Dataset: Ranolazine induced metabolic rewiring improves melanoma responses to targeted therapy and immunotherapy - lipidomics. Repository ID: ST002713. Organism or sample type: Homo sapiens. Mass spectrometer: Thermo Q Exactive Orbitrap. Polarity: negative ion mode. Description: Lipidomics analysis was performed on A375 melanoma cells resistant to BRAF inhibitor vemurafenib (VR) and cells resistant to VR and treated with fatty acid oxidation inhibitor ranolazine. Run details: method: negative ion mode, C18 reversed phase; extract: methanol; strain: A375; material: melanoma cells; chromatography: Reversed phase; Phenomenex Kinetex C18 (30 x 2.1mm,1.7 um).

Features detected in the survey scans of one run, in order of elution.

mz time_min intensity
641.573 2.81 5.2e6
365.267 2.81 1.4e6
1354.786 2.81 8.5e5
368.242 2.81 3.0e5
589.518 2.81 2.5e5
351.252 2.81 2.5e5
201.925 2.81 2.1e5
1151.706 2.83 1.2e6
417.284 2.83 2.4e5
309.280 2.85 8.0e5
251.060 2.85 5.4e5
165.040 2.86 7.4e5
149.008 2.86 4.0e5
355.089 2.86 3.8e5
471.262 2.86 2.2e5
655.385 2.88 6.6e6
807.503 2.88 1.0e6
658.360 2.88 9.6e5
631.341 2.88 4.9e5
793.503 2.88 2.8e5
641.370 2.88 2.3e5
495.442 2.88 1.7e5
819.519 2.89 1.1e6
732.483 2.89 9.2e5
881.519 2.89 5.7e5
397.332 2.89 3.9e5
465.431 2.89 3.4e5
857.519 2.90 2.8e6
833.519 2.90 2.4e6
297.280 2.90 5.1e5
806.498 2.90 3.4e5
445.353 2.91 5.5e6
758.498 2.91 8.2e5
907.535 2.91 5.4e5
431.338 2.91 2.2e5
771.519 2.91 2.2e5
719.488 2.91 1.7e5
832.514 2.92 4.0e5
745.503 2.92 2.4e5
834.584 2.92 2.3e5
883.535 2.93 9.2e6
389.309 2.93 1.8e6
821.521 2.93 4.1e5
1382.817 2.93 3.6e5
619.435 2.93 2.4e5
859.534 2.94 1.6e6
1179.738 2.94 6.5e5
746.500 2.94 4.4e5
847.535 2.95 7.1e5
808.511 2.95 5.8e5
958.518 2.95 2.0e5
809.518 2.95 9.0e5
871.535 2.95 7.6e5
645.450 2.95 6.4e5
784.514 2.95 4.7e5
772.515 2.95 3.3e5
411.348 2.95 2.6e5
897.550 2.97 4.2e5
734.499 2.97 3.4e5
136.890 2.97 2.7e5
822.527 2.97 2.6e5
835.534 2.98 8.3e6
773.535 2.98 8.6e5
134.893 2.98 7.7e5
671.466 2.98 3.6e5
782.496 2.98 2.6e5
861.550 2.99 9.3e6
760.514 2.99 8.7e6
909.550 2.99 2.1e6
311.296 2.99 1.6e6
733.551 2.99 9.4e5
721.505 2.99 2.1e5
885.550 3.01 2.7e7
834.529 3.01 5.1e6
747.519 3.01 4.4e6
736.514 3.01 2.1e6
847.444 3.01 5.8e5
985.476 3.01 5.5e5
967.553 3.01 2.5e5
961.475 3.01 1.8e5
683.417 3.02 6.8e6
786.529 3.02 4.8e6
911.565 3.02 3.0e6
810.529 3.02 1.4e6
759.566 3.02 1.2e6
686.391 3.02 5.6e5
669.401 3.02 4.9e5
337.311 3.02 3.3e5
537.489 3.02 3.1e5
255.197 3.02 2.7e5
659.372 3.02 1.7e5
836.541 3.03 6.0e6
849.550 3.03 9.4e5
873.550 3.03 5.0e5
762.529 3.05 3.2e6
774.530 3.05 1.8e6
647.466 3.05 7.6e5
507.478 3.05 5.0e5
425.364 3.05 3.4e5
899.565 3.05 3.2e5
824.544 3.05 1.7e5
812.545 3.05 2.0e6
564.344 3.05 1.6e6
673.482 3.05 1.3e6
747.566 3.05 8.5e5
875.566 3.05 5.9e5
1462.880 3.05 2.7e5
1233.784 3.05 2.1e5
800.545 3.05 2.0e5
1436.864 3.05 1.8e5
887.563 3.07 7.0e6
473.385 3.07 1.6e6
750.530 3.07 5.6e5
863.566 3.08 1.2e7
913.581 3.08 1.7e6
325.311 3.08 3.9e5
963.492 3.08 2.1e5
1259.800 3.08 2.0e5
788.545 3.08 2.4e7
223.028 3.08 2.3e6
325.079 3.08 1.5e6
239.059 3.08 1.2e6
699.497 3.08 4.5e5
326.078 3.08 2.3e5
851.562 3.08 2.0e5
776.547 3.10 1.6e6
901.582 3.10 7.3e5
224.027 3.10 3.3e5
439.379 3.10 2.6e5
686.477 3.10 2.2e5
225.025 3.10 2.2e5
761.582 3.11 8.7e6
889.579 3.11 2.4e6
814.561 3.11 1.9e6
838.558 3.11 1.9e6
775.551 3.11 1.1e6
826.560 3.11 2.2e5
920.632 3.11 2.2e5
764.545 3.12 1.0e7
802.561 3.12 1.5e6
1464.895 3.12 1.1e6
1235.800 3.12 9.0e5
1438.879 3.12 5.5e5
761.955 3.12 5.2e5
687.542 3.12 4.6e5
877.580 3.12 4.0e5
748.947 3.12 2.8e5
812.971 3.12 2.5e5
731.944 3.12 2.0e5
1261.815 3.14 1.3e6
339.327 3.14 1.2e6
787.598 3.14 9.2e5
915.595 3.14 6.1e5
736.490 3.14 4.6e5
487.401 3.14 2.5e5
675.498 3.14 2.4e5
712.493 3.14 2.4e5
767.520 3.14 2.3e5
790.561 3.16 2.7e7
865.575 3.16 2.2e6
365.342 3.16 8.3e5
793.535 3.16 5.7e5
305.198 3.16 3.4e5
903.595 3.16 2.8e5
1452.895 3.16 2.2e5
840.576 3.17 3.3e6
890.588 3.17 2.0e6
778.561 3.17 1.4e6
549.526 3.17 6.5e5
534.409 3.17 5.8e5
134.893 3.17 5.3e5
579.536 3.17 3.6e5
775.598 3.17 2.9e5
1249.815 3.17 2.5e5
136.890 3.17 2.3e5
453.395 3.17 2.1e5
898.581 3.17 1.9e5
816.577 3.19 1.7e7
762.508 3.19 2.7e6
688.493 3.19 2.2e6
761.553 3.19 1.5e6
758.579 3.19 1.1e6
399.097 3.19 9.0e5
313.079 3.19 6.9e5
734.535 3.19 4.7e5
819.551 3.19 3.7e5
917.612 3.19 3.6e5
698.558 3.19 3.0e5
297.047 3.19 2.6e5
852.574 3.19 2.2e5
842.592 3.21 7.6e6
804.577 3.21 6.8e6
714.508 3.21 5.8e6
866.592 3.21 3.9e6
738.509 3.21 3.7e6
720.498 3.21 3.2e6
1466.910 3.21 1.3e6
501.416 3.21 1.2e6
762.962 3.21 8.0e5
750.565 3.21 5.8e5
